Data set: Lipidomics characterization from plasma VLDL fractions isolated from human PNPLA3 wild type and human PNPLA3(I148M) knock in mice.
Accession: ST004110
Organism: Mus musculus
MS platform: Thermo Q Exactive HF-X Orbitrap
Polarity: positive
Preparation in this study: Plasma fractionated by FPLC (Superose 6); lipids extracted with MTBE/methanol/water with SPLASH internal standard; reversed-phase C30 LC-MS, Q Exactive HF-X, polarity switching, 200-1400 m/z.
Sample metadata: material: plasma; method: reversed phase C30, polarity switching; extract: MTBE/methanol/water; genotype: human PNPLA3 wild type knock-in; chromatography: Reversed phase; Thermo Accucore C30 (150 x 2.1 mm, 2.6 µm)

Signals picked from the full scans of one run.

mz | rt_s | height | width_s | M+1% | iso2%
333.2396 | 787 | 1.3e5 | 43 | - | -
309.1305 | 787 | 1.3e5 | 49 | - | -
432.2379 | 787 | 1.2e5 | 10 | - | -
263.1865 | 787 | 1.1e5 | 7 | - | -
726.6119 | 788 | 2.3e5 | 4 | - | -
265.0908 | 788 | 1.8e5 | 86 | - | -
214.0499 | 788 | 1.4e5 | 47 | - | -
512.3013 | 788 | 1.3e5 | 45 | - | -
725.6889 | 789 | 3.6e5 | 5 | - | -
223.0700 | 789 | 3.4e5 | 18 | - | -
294.1548 | 789 | 2.1e5 | 11 | - | -
205.0748 | 789 | 1.3e5 | 7 | - | -
730.6653 | 790 | 3.7e5 | 5 | - | -
395.3512 | 790 | 3.2e5 | 17 | - | -
743.6769 | 790 | 2.7e5 | 15 | - | -
814.7151 | 790 | 2.1e5 | 4 | - | -
266.1728 | 790 | 1.7e5 | 84 | - | -
289.1620 | 790 | 1.7e5 | 47 | - | -
791.5689 | 791 | 3.4e5 | 9 | - | -
770.6904 | 791 | 2.8e5 | 18 | - | -
259.1401 | 791 | 2.7e5 | 14 | - | -
806.5753 | 791 | 2.4e5 | 10 | - | -
791.6903 | 791 | 1.9e5 | 13 | - | -
408.3321 | 791 | 1.5e5 | 41 | - | -
295.1510 | 791 | 1.4e5 | 10 | - | -
214.1802 | 791 | 1.4e5 | 90 | - | -
772.5865 | 792 | 4.4e5 | 9 | 90 | -
797.6509 | 792 | 3.9e5 | 9 | - | -
469.3933 | 792 | 2.2e5 | 20 | - | -
911.5721 | 792 | 2.0e5 | 12 | - | -
454.3130 | 792 | 1.7e5 | 5 | - | -
437.3605 | 792 | 1.5e5 | 20 | - | -
396.2840 | 793 | 2.6e5 | 7 | - | -
912.5814 | 793 | 2.1e5 | 10 | - | -
416.7971 | 793 | 2.1e5 | 7 | - | -
859.7610 | 794 | 3.3e5 | 9 | - | -
745.6928 | 794 | 2.3e5 | 12 | - | -
274.2014 | 794 | 1.9e5 | 74 | - | -
323.1455 | 794 | 1.8e5 | 85 | - | -
430.3642 | 794 | 1.5e5 | 48 | - | -
739.5727 | 794 | 4.1e5 | 17 | 51 | -
224.8858 | 794 | 3.7e5 | 12 | - | -
705.5904 | 794 | 2.8e5 | 17 | - | -
761.6822 | 794 | 2.7e5 | 7 | - | -
297.1670 | 794 | 1.8e5 | 96 | - | -
421.3519 | 794 | 1.8e5 | 30 | - | -
759.6719 | 795 | 4.2e5 | 12 | 76 | -
708.4949 | 795 | 3.0e5 | 12 | - | -
808.5861 | 795 | 2.6e5 | 12 | - | -
240.1453 | 795 | 2.0e5 | 422 | - | -
541.4510 | 795 | 1.7e5 | 128 | - | -
601.4721 | 795 | 1.6e5 | 178 | - | -
512.3014 | 795 | 1.5e5 | 48 | - | -
735.6379 | 796 | 2.6e5 | 10 | 56 | -
814.7159 | 796 | 2.3e5 | 12 | - | -
225.0653 | 796 | 1.7e5 | 9 | - | -
679.6354 | 796 | 1.6e5 | 68 | - | -
246.2428 | 796 | 1.3e5 | 72 | - | -
307.1876 | 796 | 1.2e5 | 6 | - | -
786.6840 | 797 | 2.5e5 | 19 | - | -
810.5991 | 797 | 1.8e5 | 11 | - | -
256.0869 | 797 | 1.7e5 | 95 | - | -
267.1569 | 797 | 1.6e5 | 77 | - | -
275.2773 | 797 | 1.4e5 | 7 | - | -
706.5947 | 797 | 1.3e5 | 21 | - | -
327.2017 | 797 | 1.0e5 | 8 | - | -
211.1440 | 797 | 1.0e5 | 6 | - | -
245.1609 | 797 | 1.0e5 | 12 | - | -
749.5256 | 798 | 1.8e5 | 6 | - | -
719.6507 | 798 | 1.3e5 | 8 | - | -
208.1331 | 798 | 1.1e5 | 7 | - | -
713.6552 | 799 | 2.2e5 | 16 | - | -
279.1574 | 799 | 1.6e5 | 41 | - | -
687.4439 | 799 | 1.5e5 | 5 | - | -
302.3053 | 799 | 1.5e5 | 103 | - | -
689.6438 | 799 | 1.4e5 | 32 | - | -
392.2879 | 799 | 1.3e5 | 28 | - | -
542.4269 | 800 | 1.5e5 | 74 | - | -
585.4773 | 800 | 1.4e5 | 49 | - | -
268.1022 | 800 | 1.3e5 | 21 | - | -
716.5525 | 801 | 1.9e5 | 159 | - | -
233.1536 | 801 | 1.7e5 | 21 | - | -
667.6627 | 801 | 1.2e5 | 29 | - | -
229.1047 | 801 | 1.2e5 | 64 | - | -
240.1706 | 801 | 1.1e5 | 53 | - | -
211.1692 | 801 | 1.0e5 | 7 | - | -
536.6133 | 802 | 1.6e5 | 6 | - | -
393.3339 | 802 | 1.0e5 | 9 | - | -
240.1808 | 802 | 9.5e4 | 6 | - | -
311.2558 | 803 | 1.2e5 | 47 | - | -
216.1457 | 803 | 1.5e5 | 69 | - | -
228.1168 | 803 | 1.3e5 | 164 | - | -
271.1765 | 803 | 1.1e5 | 9 | - | -
682.5408 | 804 | 4.1e5 | 6 | 42 | -
1072.3094 | 804 | 1.8e5 | 4 | 98 | -
353.2295 | 804 | 1.1e5 | 20 | - | -
220.9346 | 804 | 1.0e5 | 7 | - | -
294.2278 | 804 | 9.9e4 | 7 | - | -
293.1722 | 805 | 1.3e5 | 70 | - | -
212.1757 | 805 | 1.2e5 | 28 | - | -
